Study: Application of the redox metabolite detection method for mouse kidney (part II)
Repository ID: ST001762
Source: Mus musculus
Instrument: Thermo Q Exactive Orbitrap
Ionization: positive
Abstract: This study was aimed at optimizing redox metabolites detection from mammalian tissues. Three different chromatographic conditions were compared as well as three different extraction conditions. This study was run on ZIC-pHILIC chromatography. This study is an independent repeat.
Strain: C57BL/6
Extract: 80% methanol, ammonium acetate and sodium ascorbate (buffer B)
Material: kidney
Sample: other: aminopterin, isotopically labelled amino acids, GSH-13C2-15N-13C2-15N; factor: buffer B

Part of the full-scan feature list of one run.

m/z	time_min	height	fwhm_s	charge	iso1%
278.269	0.19	6.0e4	94	-	-
768.706	0.19	4.4e4	21	-	-
172.097	0.19	4.0e4	18	-	-
169.086	0.21	4.6e4	10	-	-
959.882	0.21	4.0e4	10	-	-
248.185	0.21	3.6e4	12	-	-
129.102	0.24	3.7e4	13	-	-
166.107	0.26	4.9e4	88	-	-
259.238	0.26	4.8e4	96	-	-
256.175	0.26	4.2e4	91	-	-
177.055	0.26	4.2e4	10	-	-
825.773	0.26	3.8e4	31	-	-
117.960	0.26	3.7e4	10	-	-
252.123	0.29	5.4e4	85	-	-
132.965	0.29	4.5e4	10	-	-
308.279	0.29	4.1e4	9	-	-
300.202	0.29	4.1e4	21	-	-
201.160	0.29	3.7e4	19	-	-
204.056	0.29	3.6e4	10	-	-
254.175	0.31	4.9e4	88	-	-
384.311	0.31	4.7e4	18	-	-
834.754	0.31	4.4e4	48	-	-
288.196	0.31	4.1e4	13	-	-
370.432	0.31	3.9e4	12	-	-
290.884	0.34	4.9e4	13	-	-
282.888	0.34	4.5e4	27	-	-
270.315	0.34	3.8e4	6	-	-
117.066	0.34	3.7e4	12	-	-
358.980	0.34	3.4e4	25	-	-
159.065	0.34	3.4e4	12	-	-
313.176	0.36	4.2e4	13	-	-
384.253	0.39	4.8e4	27	-	-
296.243	0.39	4.3e4	27	-	-
180.982	0.39	4.2e4	46	-	-
522.281	0.39	3.4e4	9	-	-
880.828	0.41	4.9e4	96	-	-
234.134	0.41	4.8e4	96	-	-
195.088	0.41	4.4e4	81	-	-
364.342	0.41	4.2e4	37	-	-
198.001	0.41	4.2e4	66	-	-
539.163	0.41	3.9e4	27	-	-
209.165	0.41	3.8e4	13	-	-
305.303	0.41	3.7e4	58	-	-
403.304	0.41	3.7e4	10	-	-
126.091	0.49	3.7e4	31	-	-
127.087	0.49	3.6e4	16	-	-
288.253	0.49	3.4e4	16	-	-
404.254	0.51	4.2e4	61	-	-
837.773	0.51	4.1e4	55	-	-
300.169	0.51	4.0e4	16	-	-
214.253	0.51	3.8e4	21	-	-
304.899	0.54	3.8e4	15	-	-
518.432	0.54	3.8e4	13	-	-
424.363	0.59	5.2e4	28	-	-
305.251	0.59	3.9e4	36	-	-
712.645	0.59	3.3e4	28	-	-
169.086	0.59	3.3e4	27	-	-
309.227	0.61	3.8e4	13	-	-
201.160	0.61	3.8e4	67	-	-
223.096	0.61	3.5e4	22	-	-
74.094	0.64	2.7e5	16	-	-
444.309	0.64	3.7e4	21	-	-
78.956	0.66	4.2e4	84	-	-
144.175	0.69	3.4e4	18	-	-
186.953	0.71	3.6e4	12	-	-
220.199	0.74	4.7e4	91	-	-
157.086	0.74	3.8e4	84	-	-
388.342	0.74	3.6e4	24	-	-
139.018	0.74	3.5e4	19	-	-
118.086	0.76	4.8e4	87	-	-
332.006	0.76	3.6e4	15	-	-
221.074	0.79	4.8e4	22	-	-
210.170	0.79	3.7e4	27	-	-
202.144	0.79	3.5e4	16	-	-
229.086	0.81	4.5e4	10	-	-
229.199	0.81	4.4e4	37	-	-
336.105	0.81	4.3e4	10	-	-
165.113	0.84	4.8e4	78	-	-
121.101	0.84	3.7e4	37	-	-
209.165	0.86	3.4e4	16	-	-
74.080	0.89	1.2e5	30	-	-
492.454	0.89	6.6e4	93	-	-
74.093	0.91	1.5e5	7	-	-
140.107	0.91	4.6e4	33	-	-
183.138	0.91	4.5e4	88	-	-
247.227	0.91	3.8e4	27	-	-
125.107	0.94	3.8e4	19	-	-
203.143	0.94	3.6e4	19	-	-
115.112	0.96	4.5e4	55	-	-
468.390	0.96	4.4e4	84	-	-
428.276	0.96	3.8e4	76	-	-
214.253	0.96	3.6e4	21	-	-
309.227	0.96	3.4e4	21	-	-
294.206	0.96	3.3e4	22	-	-
901.804	0.99	4.2e4	24	-	-
862.784	0.99	4.2e4	76	-	-
155.154	0.99	4.0e4	45	-	-
712.644	0.99	3.8e4	30	-	-
128.071	1.01	3.4e4	30	-	-
74.100	1.04	1.4e5	6	-	-
74.113	1.04	1.0e5	24	-	-
408.368	1.04	4.3e4	25	-	-
327.078	1.04	4.2e4	22	-	-
169.086	1.04	4.0e4	39	-	-
929.835	1.06	4.6e4	72	-	-
260.149	1.06	3.6e4	46	-	-
99.055	1.06	3.4e4	39	-	-
422.869	1.09	4.0e4	76	-	-
112.076	1.09	3.5e4	16	-	-
288.253	1.09	3.3e4	37	-	-
213.185	1.11	4.1e4	54	-	-
149.060	1.11	4.1e4	82	-	-
189.123	1.11	3.8e4	40	-	-
198.113	1.16	4.6e4	96	-	-
194.154	1.16	4.0e4	43	-	-
292.284	1.19	4.3e4	27	-	-
261.121	1.19	3.9e4	48	-	-
144.175	1.19	3.8e4	31	-	-
332.006	1.21	4.3e4	42	-	-
127.087	1.21	4.0e4	48	-	-
229.086	1.24	3.9e4	31	-	-
768.707	1.26	3.8e4	46	-	-
242.284	1.26	3.3e4	43	-	-
306.300	1.29	5.4e4	76	-	-
825.773	1.29	3.6e4	45	-	-
447.396	1.31	4.9e4	25	-	-
838.784	1.31	4.3e4	55	-	-
284.149	1.31	3.7e4	39	-	-
685.203	1.31	3.7e4	18	-	-
403.305	1.31	3.4e4	34	-	-
74.098	1.34	3.0e5	24	-	-
308.279	1.34	4.9e4	73	-	-
250.086	1.34	4.7e4	75	-	-
358.980	1.34	4.5e4	52	-	-
415.212	1.34	4.2e4	43	-	-
354.124	1.34	4.0e4	69	-	-
221.074	1.34	3.6e4	42	-	-
121.966	1.36	7.1e4	85	-	-
177.055	1.36	4.5e4	70	-	-
148.025	1.36	3.8e4	39	-	-
234.149	1.36	3.7e4	24	-	-
300.202	1.36	3.4e4	9	-	-
145.985	1.39	6.4e4	60	-	-
550.218	1.39	5.2e4	54	-	-
229.199	1.39	4.0e4	39	-	-
402.094	1.39	3.8e4	13	-	-
239.128	1.41	4.2e4	63	-	-
327.078	1.41	4.1e4	30	-	-
193.170	1.41	3.8e4	12	-	-
137.096	1.41	3.4e4	19	-	-
251.047	1.46	3.4e4	22	-	-
304.899	1.49	4.0e4	52	-	-
164.136	1.49	3.8e4	15	-	-
473.320	1.49	3.5e4	12	-	-
121.065	1.49	3.5e4	13	-	-
294.264	1.49	3.3e4	10	-	-
105.954	1.51	5.0e4	88	-	-
74.099	1.54	2.3e5	16	-	-
74.100	1.54	6.4e4	16	-	-
204.088	1.54	4.8e4	75	-	-
388.342	1.54	3.3e4	30	-	-
168.123	1.56	4.8e4	88	-	-
172.097	1.56	4.6e4	67	-	-
432.238	1.56	4.1e4	36	-	-
209.165	1.56	3.6e4	34	-	-
300.202	1.56	3.6e4	10	-	-
74.099	1.59	2.3e5	9	-	-
759.222	1.59	3.5e4	15	-	-
370.432	1.61	4.5e4	67	-	-
186.185	1.61	4.0e4	82	-	-
202.144	1.61	3.4e4	18	-	-
415.043	1.66	7.3e4	75	-	-
339.289	1.74	4.3e5	7	-	-
387.290	1.74	2.5e5	6	-	-
858.527	1.74	2.1e5	6	-	-
538.520	1.76	4.3e5	16	-	-
90.282	1.76	4.0e5	9	-	-
551.504	1.76	4.0e5	6	1	32
760.515	1.76	3.7e5	9	-	-
90.280	1.76	3.7e5	7	-	-
625.519	1.76	3.6e5	12	-	-
880.586	1.76	3.6e5	13	-	-
859.533	1.76	3.4e5	7	-	-
867.519	1.76	3.2e5	6	-	-
883.533	1.76	3.1e5	6	-	-
698.557	1.76	2.6e5	6	-	-
832.514	1.76	2.6e5	6	-	-
361.273	1.76	2.4e5	6	-	-
100.510	1.76	1.2e5	6	-	-
92.949	1.76	1.1e5	6	-	-
821.587	1.78	4.2e5	16	-	-
518.493	1.78	3.0e5	6	-	-
576.466	1.78	2.9e5	13	-	-
610.540	1.78	2.5e5	7	-	-
852.555	1.78	2.5e5	7	-	-
87.837	1.78	1.3e5	7	-	-
87.836	1.78	1.1e5	12	-	-
858.599	1.81	4.3e5	19	1	69
815.634	1.81	4.1e5	20	-	-
857.584	1.81	4.1e5	13	-	-
782.495	1.81	3.4e5	7	-	-
92.844	1.81	3.4e5	20	-	-
85.394	1.81	3.1e5	26	-	-
718.538	1.81	3.0e5	23	-	-
762.539	1.81	2.4e5	26	-	-
723.515	1.81	2.3e5	13	-	-
89.952	1.81	2.1e5	23	-	-
860.613	1.83	4.2e5	13	1	77
92.508	1.83	2.4e5	13	-	-
85.504	1.83	2.0e5	18	-	-
85.506	1.83	1.6e5	15	-	-
92.620	1.83	1.3e5	9	-	-
89.954	1.86	4.0e5	12	-	-
90.176	1.86	3.6e5	19	-	-
862.629	1.86	3.6e5	18	-	-
779.542	1.86	3.3e5	12	-	-
773.587	1.86	3.1e5	16	-	-
87.511	1.86	3.0e5	16	-	-
88.288	1.86	2.9e5	16	-	-
91.066	1.86	2.7e5	13	-	-
824.576	1.86	2.7e5	13	-	-
91.067	1.86	2.5e5	18	-	-
82.278	1.86	2.3e5	15	-	-
87.174	1.86	2.1e5	15	-	-
85.393	1.86	2.0e5	37	-	-
757.622	1.86	2.0e5	18	-	-
84.945	1.86	1.7e5	12	-	-
86.060	1.86	1.5e5	13	-	-
87.623	1.86	1.1e5	9	-	-
81.728	1.88	4.2e5	28	-	-
87.398	1.88	4.0e5	19	-	-
879.573	1.88	3.9e5	13	-	-
789.524	1.88	3.4e5	12	-	-
90.178	1.88	3.4e5	18	-	-
722.512	1.88	3.4e5	15	-	-
692.559	1.88	3.1e5	22	-	-
92.843	1.88	3.0e5	16	-	-
740.555	1.88	2.8e5	7	1	65
87.287	1.88	2.8e5	19	-	-
90.730	1.88	2.7e5	15	-	-
754.570	1.88	2.7e5	20	-	-
87.841	1.88	2.7e5	15	-	-
87.510	1.88	2.7e5	16	-	-
87.840	1.88	2.6e5	16	-	-
87.286	1.88	2.5e5	18	-	-
84.949	1.88	2.5e5	13	-	-
92.957	1.88	2.5e5	10	-	-
84.950	1.88	2.4e5	13	-	-
198.146	1.88	2.4e5	13	-	-
85.397	1.88	2.4e5	13	-	-
758.220	1.88	2.4e5	19	1	74
84.946	1.88	2.3e5	10	-	-
81.393	1.88	2.3e5	12	-	-
81.394	1.88	2.3e5	13	-	-
85.170	1.88	2.2e5	18	-	-
201.641	1.88	2.1e5	13	-	-
82.280	1.88	2.0e5	20	-	-
716.554	1.88	1.7e5	10	-	-
85.173	1.88	1.4e5	16	-	-
91.179	1.88	1.2e5	7	-	-
399.251	1.91	3.1e5	19	-	-
748.582	1.91	2.5e5	32	-	-
87.173	1.91	2.3e5	18	-	-
92.283	1.91	2.2e5	12	-	-
763.549	1.91	2.1e5	6	-	-
92.285	1.91	2.1e5	13	-	-
77.949	1.91	2.1e5	16	-	-
223.063	1.91	1.6e5	9	-	-
85.169	1.91	1.6e5	19	-	-
85.174	1.91	1.3e5	15	-	-
90.842	1.91	1.2e5	10	-	-
84.619	1.93	3.7e5	19	-	-
732.608	1.93	3.0e5	29	-	-
78.285	1.93	2.5e5	31	-	-
689.559	1.95	3.9e5	16	1	43
369.351	1.95	2.6e5	15	-	-
678.470	1.95	2.5e5	13	-	-
77.950	1.95	2.4e5	19	-	-
809.649	1.95	2.3e5	13	-	-
650.438	1.98	4.2e5	16	-	-
78.286	1.98	3.2e5	28	-	-
246.152	1.98	2.9e5	7	-	-
546.283	1.98	2.8e5	10	-	-
743.577	1.98	2.7e5	20	-	-
345.275	1.98	2.6e5	6	-	-
636.387	1.98	2.2e5	12	-	-
594.377	1.98	2.1e5	13	-	-
172.152	1.98	1.4e5	9	-	-
621.303	2.00	3.6e5	13	-	-
526.313	2.00	3.2e5	18	-	-
608.392	2.00	2.7e5	10	-	-
596.334	2.00	2.4e5	12	-	-
545.460	2.00	1.6e5	12	-	-
456.405	2.03	4.4e5	13	-	-
290.141	2.03	3.9e5	7	-	-
353.121	2.03	2.4e5	12	-	-
572.335	2.03	2.2e5	10	-	-
157.122	2.03	1.5e5	9	-	-
550.387	2.05	3.6e5	18	-	-
483.328	2.05	3.5e5	15	-	-
472.342	2.05	3.2e5	6	-	-
361.273	2.05	2.6e5	18	-	-
466.329	2.05	2.4e5	12	-	-
115.112	2.05	2.3e5	9	-	-
213.098	2.05	1.4e5	7	-	-
273.253	2.08	4.3e5	15	-	-
208.191	2.08	4.0e5	16	-	-
183.078	2.08	3.7e5	9	-	-
446.326	2.08	2.4e5	16	-	-
177.148	2.08	2.3e5	7	-	-
407.269	2.08	2.2e5	18	-	-
173.154	2.08	2.2e5	7	-	-
173.201	2.08	1.4e5	13	-	-
159.149	2.08	1.4e5	15	-	-
403.232	2.08	1.3e5	10	-	-
538.387	2.10	3.8e5	19	1	55
583.255	2.10	3.8e5	13	-	-
438.298	2.10	3.0e5	16	-	-
436.342	2.10	2.5e5	13	-	-
329.152	2.10	2.3e5	7	-	-
139.112	2.10	1.8e5	10	-	-
388.226	2.10	1.7e5	7	-	-
478.292	2.13	3.8e5	10	-	-
464.313	2.13	3.0e5	15	-	-
455.296	2.13	2.7e5	16	-	-
258.116	2.13	2.2e5	9	-	-
254.075	2.13	2.0e5	7	-	-
293.134	2.15	4.1e5	9	-	-
264.180	2.15	3.7e5	9	-	-
542.323	2.15	3.3e5	12	-	-
251.121	2.15	2.7e5	9	-	-
382.295	2.15	2.4e5	12	-	-
174.128	2.15	2.3e5	422	-	-
613.351	2.15	2.3e5	10	-	-
510.391	2.15	2.1e5	16	-	-
340.394	2.15	2.0e5	189	-	-
129.070	2.15	1.4e5	7	-	-
115.054	2.17	4.3e5	6	-	-
222.086	2.17	3.5e5	9	-	-
480.345	2.17	3.4e5	13	-	-
220.133	2.17	3.0e5	7	-	-
399.358	2.17	2.9e5	13	-	-
152.026	2.17	2.8e5	7	-	-
139.123	2.17	2.3e5	34	-	-
209.154	2.17	2.2e5	35	-	-
251.185	2.17	2.1e5	241	-	-
91.770	2.17	1.3e5	12	-	-
414.131	2.20	3.8e5	9	-	-
442.352	2.20	3.2e5	12	-	-
163.031	2.20	2.8e5	18	-	-
444.368	2.20	2.6e5	15	-	-
240.195	2.20	2.4e5	15	-	-
414.358	2.20	2.3e5	13	-	-
128.062	2.20	2.2e5	15	-	-
820.582	2.20	2.0e5	19	-	-
304.300	2.20	1.9e5	9	-	-
296.097	2.22	4.0e5	7	-	-
115.054	2.22	3.8e5	10	-	-
226.180	2.22	3.3e5	9	-	-
368.279	2.22	3.1e5	16	-	-
116.062	2.22	2.6e5	10	-	-
211.180	2.22	2.5e5	72	-	-
151.031	2.22	2.4e5	12	-	-
117.139	2.22	2.3e5	10	-	-
155.107	2.22	2.1e5	19	-	-
214.180	2.22	2.0e5	29	-	-
127.112	2.22	1.8e5	9	-	-
183.102	2.22	1.4e5	27	-	-
238.076	2.25	3.1e5	15	-	-
189.047	2.25	2.4e5	9	-	-
172.152	2.25	1.8e5	34	-	-
214.091	2.25	1.5e5	41	-	-
300.289	2.27	4.4e5	21	-	-
289.248	2.27	3.2e5	7	-	-
765.618	2.27	2.5e5	7	-	-
222.068	2.30	4.1e5	18	-	-
416.337	2.30	3.2e5	16	-	-
146.118	2.30	2.9e5	6	-	-
193.143	2.30	2.4e5	13	-	-
315.134	2.30	2.3e5	12	-	-
388.254	2.30	2.2e5	6	-	-
256.081	2.30	1.9e5	10	-	-
226.076	2.32	3.5e5	6	-	-
421.335	2.32	3.2e5	19	-	-
402.113	2.32	2.7e5	6	-	-
298.274	2.32	2.4e5	16	-	-
267.116	2.32	2.2e5	7	-	-
206.073	2.32	1.7e5	10	-	-
254.058	2.35	2.9e5	6	-	-
225.081	2.35	2.7e5	10	-	-
354.139	2.35	2.0e5	9	-	-
447.347	2.35	1.9e5	378	-	-
759.634	2.37	4.3e5	54	-	-
89.060	2.37	4.0e5	12	-	-
162.076	2.37	3.9e5	9	-	-
117.091	2.37	2.9e5	13	-	-
799.668	2.37	2.9e5	18	-	-
344.228	2.37	2.8e5	9	-	-
353.121	2.37	2.6e5	275	-	-
225.049	2.37	2.6e5	15	-	-
